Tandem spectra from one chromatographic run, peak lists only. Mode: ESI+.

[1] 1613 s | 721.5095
Dominant: 703.6519,702.6625,661.5738. Major: 704.5436,685.6422,660.8908. Minor: 686.6739,684.6483,675.6597,665.5464,664.6603,663.6276,662.6027,659.7632,658.7746,647.5901,643.6500,633.5690,632.7085,617.6389,605.4595,591.3425,184.1372. Trace: 689.7291,678.6357,677.7687,667.6442,646.7258,631.7444,609.4896,590.4242,589.4337,548.4914,535.2300,515.3350,465.4677.

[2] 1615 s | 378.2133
Dominant: 360.3039. Major: 361.3089,318.3077. Minor: 359.3717,342.2459,336.2012,332.2780,320.2333,316.3358,306.3007,290.2923,265.2645,248.2858,141.0701,137.0522,123.0291,115.1005,109.1256,99.0821,97.1267. Trace: 343.1791,324.1330,307.3271,300.1796,280.1733,264.1939,238.2247,231.2468,222.1743,195.0866,183.1354,179.1130,165.1211,153.1340,142.0479,124.0049.

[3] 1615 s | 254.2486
Dominant: 236.2036. Major: 237.2151,218.0158,196.1758,194.2123,179.1449,155.1650,150.1878,138.0822,137.0094. Minor: 222.1858,221.2400,220.2245,219.2094,212.1570,208.2121,197.0925,195.0839,190.0683,183.1295,180.1608,178.1961,166.1501,164.1821,154.1720,152.1868,151.1639,142.1563,136.1678,126.0486,125.1465,123.1038,86.1202,83.1042. Trace: 181.1149,177.2100.

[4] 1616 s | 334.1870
Dominant: 317.2076,316.2402. Major: 274.1601,113.0636,101.0647. Minor: 315.3710,306.3081,299.1629,298.2766,292.2530,276.3350,260.2021,234.1889,225.1555,204.1642,196.1987,180.1476,171.1429,169.1402,167.1596,164.1876,162.1563,149.1329,139.1319,138.0765,123.1344,115.1502,111.1069,109.1212,98.9141,97.1028. Trace: 257.1802,253.1346,235.1202,178.1107,155.1416.

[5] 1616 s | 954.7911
Dominant: 936.9214,935.9022. Major: 894.8726. Minor: 937.9665,918.9686,917.9755,909.0219,896.9354,895.9573,893.8689,865.9718,855.0037. Trace: 927.1414,919.9138,912.9441,910.9498,910.0934,908.1060,897.8939,892.8481,891.9400,889.8687,882.8486,881.8867,880.9739,879.9420,877.8445,866.8909,852.8735,840.8206,824.7139,813.8584,766.7050.

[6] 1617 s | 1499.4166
Dominant: 359.0299,355.0716,299.0632,239.0956,225.0436,221.0851,149.0455. Major: 429.0912,415.0379,400.9867,356.0722,341.0201,300.0651,285.0113,281.0529,222.0863,167.0565. Minor: 1065.4861,931.2348,808.6109,738.1358,642.0278,633.1091,529.6063,485.0298,430.0902,416.0396,360.0334,344.9775,342.0191,267.0005,240.0973,234.1982,226.0456,207.0328,147.0663.

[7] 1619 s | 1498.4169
Dominant: 429.1014,355.0439. Major: 503.1049,341.0073,325.0513. Minor: 1480.3719,1464.6248,1463.7930,1462.7924,1242.3616,576.9939,502.4737,428.4115,414.9993,369.0238,326.9848. Trace: 1462.1072,651.2889,401.0318,339.0490.

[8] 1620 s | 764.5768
Dominant: 746.6815,745.8333. Major: 747.5843,728.7314. Minor: 729.6582,720.6157,718.8646,706.6722,705.5875,704.6484,703.9200,702.7720,701.7034,687.8464,677.6107,663.8477,603.5761,545.4866. Trace: 755.3682,749.4587,748.7396,717.8906,716.8013,710.4642,686.6055,676.7088,669.8544,665.5765,664.5931,634.7107,623.4769,606.5305,592.4931,502.5358,438.4622,235.2516.

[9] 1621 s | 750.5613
Dominant: 732.6584,731.6143. Major: 733.7266,715.6327,714.6548,690.7004,689.6965. Minor: 720.2722,713.7966,707.8433,704.6874,696.9803,692.5997,687.8419,673.5464,669.6951,663.5617,662.7557,661.7113,656.0670,651.4817,650.5941,647.5051,634.8118,629.7774,619.6691,609.6290,603.6276,184.0310. Trace: 703.3390,695.7117,672.6379,649.2252,561.5595,548.3143,387.3073.

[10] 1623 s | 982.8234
Dominant: 964.9972,964.0402. Major: 922.9432,718.5963. Minor: 965.9562,963.3806,946.9708,946.0214,940.9756,940.0004,925.0192,923.9800,922.0040,921.0904,894.7302,893.8228,882.7838,852.5994,700.6843,504.4322. Trace: 951.0064,947.9861,939.0561,938.0001,937.0764,936.1636,919.9755,910.9799,909.1384,906.2825,879.2196,868.2309,865.0617,799.8991,744.7558,522.4532.

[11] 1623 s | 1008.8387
Dominant: 991.0106,990.0489. Major: 992.0124,948.9293. Minor: 989.3769,972.9563,971.9380,967.0674,964.2720,963.0208,962.0036,952.1072,950.9709,949.8650,947.8964,920.9209,891.4879,772.7146,744.7162. Trace: 981.1835,976.2222,973.8694,966.1656,947.0311,946.0513,937.0714,934.9665,934.0716,932.1768,930.9522,923.9492,920.0730,895.9439,894.0686,878.9753,504.3254.

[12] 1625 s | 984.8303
Dominant: 966.9698,965.9484. Major: 924.9886,923.9863,719.6730. Minor: 967.9294,948.8152,947.9391,942.1368,939.1561,938.3661,926.9753,922.1663,910.2059,896.0389,800.9195,720.6566,718.6586,700.7451,505.4476,504.3995. Trace: 951.9835,941.1641,940.1940,925.9503,922.9575,908.1861,884.9399,884.0268,882.2386,870.1940,848.6009,811.7885,799.8890,702.7244,701.6292.

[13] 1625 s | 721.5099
Dominant: 703.6027,702.7221,661.5016. Major: 704.6115,685.5625,660.7746. Minor: 711.8907,701.9553,686.6064,684.7640,677.7476,675.7675,675.0508,665.4561,664.6464,663.5962,659.6723,658.8894,647.5239,645.4860,643.5892,633.5552,606.5988,605.4466,603.5068,591.4828,590.5370,549.3685,503.4200,475.3099,184.0853. Trace: 679.4152,631.5723,617.6478,589.4188,435.1006.

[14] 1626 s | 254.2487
Dominant: 236.2129. Major: 237.2402,208.0853,196.2021,194.1986,155.1871,137.0627. Minor: 226.2271,221.2745,220.2223,219.2629,212.1497,197.1508,195.2144,180.1883,178.1853,169.2127,166.1692,152.1622,139.1522,124.1625,123.0744. Trace: 210.1364,209.1917,184.2101,165.0812,128.1331,112.1423.

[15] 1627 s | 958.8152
Dominant: 940.8770,939.9387. Major: 922.0139. Minor: 941.9609,923.0248,916.1042,915.0886,912.8405,911.9034,910.9427,900.8881,899.8413,898.6966,897.8107,896.9229,895.9913,870.8839,869.8775,719.6737,718.5992,701.6736,633.1309,496.2852. Trace: 925.9351,883.9435,883.0847,865.4963,828.8316,825.8508,813.7808,800.7289,774.7996,769.8581,747.5974,702.6169,497.3920.

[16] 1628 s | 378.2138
Dominant: 360.2007. Major: 361.1919. Minor: 343.2643,342.3404,334.2177,332.2903,320.2200,318.3430,290.2358,123.0802,113.1113,111.0689,99.0373,97.1240. Trace: 350.3601,336.3623,319.3777,316.3393,304.2393,302.3007,278.2350,264.1828,253.1300,248.1204,208.0900,195.1322,192.1775,169.1024,166.1279,164.1234,152.0887,137.0527,126.0502,124.1209,115.1014,109.1183.

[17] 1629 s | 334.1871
Dominant: 316.2377. Major: 317.1392,274.1292. Minor: 306.3502,299.2019,298.2044,276.1475,275.1657,267.1854,260.2643,257.1244,234.2327,204.1767,194.0680,180.1811,171.0907,169.1161,167.0531,166.1340,164.1657,162.1309,157.0555,152.1009,151.1465,149.0850,139.1287,137.0312,135.0468,123.1558,115.0987,109.1417,101.0343,97.1135,95.0805. Trace: 125.0930,99.0918.

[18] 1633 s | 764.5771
Dominant: 746.7100,745.8259. Major: 747.6642,728.8423. Minor: 748.5242,729.7710,727.9092,720.7542,719.6363,718.5588,710.8802,706.6757,704.6834,702.8572,701.6282,692.7125,690.7277,677.5668,676.5858,674.3429,643.5229,623.5884,614.3517,562.5398. Trace: 707.6517,705.6750,703.7809,689.8457,685.8088,671.5823,650.5894,634.3644,591.5596,574.4378,518.3650,438.1793.

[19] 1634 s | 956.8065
Dominant: 938.9728,937.9501. Major: 896.9639. Minor: 940.0588,920.9811,920.0217,914.0065,912.7305,910.3981,898.9538,895.8816,878.8937,857.4440,826.8053,825.9195,815.8710,718.7314,478.4269. Trace: 924.0723,921.7989,900.2743,897.8148,894.0563,886.0130,882.6562,881.9413,867.9360,854.7909,854.0113,839.0071,824.8172,700.7443,674.6204,530.6899,504.4507,496.4476.

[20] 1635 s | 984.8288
Dominant: 966.9603,965.9615. Major: 924.9841,923.9692. Minor: 968.1136,965.3002,949.2277,948.5862,947.7958,942.9918,941.1730,940.1658,939.0165,938.0234,927.0409,925.7916,923.0899,921.9834,909.9655,896.8159,896.0488,894.9954,882.3113,854.4075,827.0226,747.7463,720.5272,719.6522,718.4608. Trace: 942.1767,913.2449,883.1968,839.8438,746.8337,522.4124,477.3013.

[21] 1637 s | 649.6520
Dominant: 593.3408. Major: 649.6509,631.5923,375.3662,297.2927. Minor: 632.6026,630.9016,613.5537,603.5271,592.4556,589.4072,537.3389,393.4850,267.1929,257.2091,253.2210,239.1661,211.1424,197.1579,183.2283,169.1771,155.1741. Trace: 607.5496,594.3964,591.4955,590.2745,585.6721,575.5929,561.6428,536.3414,442.9826,281.2734,221.1865,153.1398,141.0753,127.1660.

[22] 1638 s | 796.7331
Dominant: 551.5276,550.5417,525.5136,524.5084,523.4716,522.4971. Major: 779.8224,778.8544,579.5588,578.6066,549.5618,521.5042,497.4736,496.5427,495.5316. Minor: 778.0784,577.4855,553.6384,552.5607. Trace: 761.7264,750.8607,736.7212.

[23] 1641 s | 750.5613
Dominant: 732.6821,731.8740. Major: 733.5804,715.7002,714.6620,689.5952,663.2690. Minor: 741.7311,731.0560,713.7166,704.7704,697.7097,696.6985,692.6143,691.6895,690.6110,688.5822,687.8361,675.5705,672.9575,661.8810,659.8501,650.6758,648.9441,620.7271,618.7248,603.5009,575.6440,559.5118. Trace: 701.5896,687.1739,673.6993,631.8401,546.7000,531.6636,184.1763.

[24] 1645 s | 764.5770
Dominant: 746.6944,745.8513. Major: 747.7865,729.6479,728.5893,704.6429. Minor: 755.0963,730.7084,722.6806,720.6940,718.8745,707.7349,706.7177,705.7498,703.8598,701.7419,676.8189,673.5790,663.0334,651.0507,640.5480,634.5042,619.9786,546.6694,508.4658,373.8009. Trace: 702.7115,686.6085,623.7122,617.6693,614.4700,592.6001,564.4615,532.6047,529.4763,385.3092.

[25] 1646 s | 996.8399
Dominant: 979.0054,978.0206. Major: 937.0098,855.8688,854.9219. Minor: 979.9648,961.9365,960.9922,960.0296,951.0897,939.0035,938.1097,936.0441,935.0088,909.0131,745.4897,732.7894. Trace: 976.8528,968.1525,955.1004,954.0245,952.8367,950.1404,949.1940,940.0723,933.8957,925.0651,922.9832,922.0126,919.9224,907.6920,881.4794,865.9706,854.0918,746.7875,714.6583.

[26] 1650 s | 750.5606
Dominant: 732.6970,731.8162. Major: 733.7001,715.6514,714.7355,690.6611. Minor: 741.0154,734.5540,730.7889,714.0400,704.7703,696.7001,692.8027,691.6342,689.6423,688.7571,687.6661,686.1534,676.5626,675.8101,674.5146,673.6415,672.6586,663.4544,662.5873,661.6055,659.6843,648.7083,635.5013,618.3973,577.3558,545.4633,390.3757,387.3470,364.2589. Trace: 697.5119.

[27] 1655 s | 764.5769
Dominant: 746.6782. Major: 747.7570,745.7165,704.6375. Minor: 729.5203,728.5866,718.7002,706.5992,702.4371,687.7208,675.8576,662.7217,646.7502,507.6095,476.5051,281.2268. Trace: 741.8099,711.7563,705.6406,703.8083,690.7019,686.8298,683.6985,676.7343,632.6494,631.4767,602.5761,562.4761,530.4107,508.4928,503.4256,472.2684,434.3940,396.3367,382.4617,363.2286.

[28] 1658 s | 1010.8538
Dominant: 993.0457,992.0078. Major: 994.0952,746.6855. Minor: 983.0751,975.0896,973.9662,966.0613,965.1593,964.0978,953.0208,951.9763,950.9738,949.9957,949.0705,936.9975,935.9775,935.0399,923.0057,921.8381,504.4639. Trace: 982.2115,969.0005,968.0814,954.1292,947.8763,939.0027,934.0938,926.0929,911.2179,897.8733,896.0885,893.0434,869.5058,827.8332,728.8121.

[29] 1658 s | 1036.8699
Dominant: 1018.9885,1018.0139. Minor: 1019.8530,1001.0662,999.9874,994.9881,994.1453,993.0823,992.1191,991.1512,979.1124,977.9514,976.9390,976.2297,772.7592,754.4385,504.2811. Trace: 1009.1670,1008.1001,1006.8576,1002.9233,1001.9861,989.2659,975.1618,960.8740,949.1246,942.8832,934.8923,922.8522,909.9719,908.0188,853.8599,522.3639.

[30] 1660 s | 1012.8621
Dominant: 994.9824,993.9650. Major: 951.8923,747.6875. Minor: 996.0201,976.9317,975.9313,967.8106,966.0609,953.7648,952.9145,949.9731,923.9807,748.6624,746.6719,505.3109,504.3547. Trace: 971.0487,969.9532,966.9926,954.8178,941.1352,937.9153,934.2538,911.9346,907.9252,897.9311,882.3193,839.8005,828.8677,825.9430,729.7960.

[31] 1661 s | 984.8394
Dominant: 984.8516,966.9567,965.9953. Major: 967.9861,948.9595,924.9854,924.0308. Minor: 949.8986,948.0800,943.1255,940.9574,939.1035,937.9383,927.0141,926.0454,923.1254,910.9053,909.9432,896.0659,884.9089,746.7355. Trace: 953.8716,952.4007,947.3647,942.0624,940.0511,928.0968,922.0944,908.9894,905.5685,897.0338,886.0079,853.9971,852.8350,843.3344,827.8068.

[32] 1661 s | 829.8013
Dominant: 570.5501. Major: 523.4746. Minor: 272.2980,225.2225,109.1017,95.0859. Trace: 299.2596,254.2874,135.1174,123.1174,121.1018,111.1176,97.1019.

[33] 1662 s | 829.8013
Dominant: 571.1255,570.5036. Major: 523.5333. Minor: 812.8160.

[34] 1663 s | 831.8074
Dominant: 572.5894,571.5960. Major: 570.5939,525.5242,524.5501. Minor: 814.7498,523.5016.

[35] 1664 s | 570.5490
Dominant: 272.2832,225.1162. Major: 328.3241. Minor: 496.6710,299.1955,207.1223,151.1852,149.1329,137.0926,135.0536,123.1022,121.0906. Trace: 552.6109,514.5963,496.0621,163.1161,158.1285.

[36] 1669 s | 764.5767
Dominant: 102.1282. Minor: 601.1472,411.8980. Trace: 591.5071,501.9985,489.6927,471.9849,442.4557,424.0324,317.0399,297.8103,163.1494,107.1418,95.0863.

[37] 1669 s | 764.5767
Dominant: 746.6962. Major: 747.8256,745.9276,728.7785,704.6107. Minor: 734.7911,729.7167,720.7347,718.7642,716.6440,705.7735,703.6848,701.5444,688.9304,679.7270,676.6933,664.7687,663.4797,659.5154,652.7800,634.4651,420.2346,185.1001. Trace: 727.7513,721.9742,711.7864,710.6789,690.5665,646.5602,623.5806,620.2875,588.6761,492.4476,481.3152,381.3589,281.2037.

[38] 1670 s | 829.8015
Dominant: 571.6735. Major: 570.5201,524.5077. Minor: 813.8967,812.8890,523.5308.

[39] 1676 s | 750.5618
Dominant: 732.6758. Major: 733.6382,731.6624,663.6243. Minor: 719.7191,715.6448,714.7535,713.6790,697.0258,691.9755,690.8169,689.5929,688.7167,687.6205,685.7634,675.4108,674.5510,662.8201,661.6008,641.6307,559.5931. Trace: 721.8525,707.6605,706.7610,704.7194,703.6329,678.8105,676.7089,673.7128,659.4098,651.7044,650.6799,631.7020,620.5081,419.5152,364.2921.

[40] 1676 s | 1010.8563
Dominant: 992.9857,991.9882. Major: 993.9899,975.0480. Minor: 973.9570,965.0295,964.1149,952.9352,952.0813,951.0338,950.1053,949.3019,937.0283,922.0647. Trace: 983.3215,982.3247,976.0051,969.1160,968.0850,967.0312,966.1123,947.9254,936.2581,935.2488,932.9681,923.1119,918.4502,911.9703,910.9904,897.7686,895.9723,881.9196,837.3448,794.0577,746.7244,504.4548.

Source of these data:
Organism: Homo sapiens
Acquired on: LTQ Orbitrap Velos
Study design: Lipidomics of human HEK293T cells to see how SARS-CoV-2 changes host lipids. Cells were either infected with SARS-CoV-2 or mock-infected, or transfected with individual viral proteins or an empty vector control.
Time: 24 h
Material: cells
Strain: HEK293T-ACE2
Treatment: mock infection
Dataset: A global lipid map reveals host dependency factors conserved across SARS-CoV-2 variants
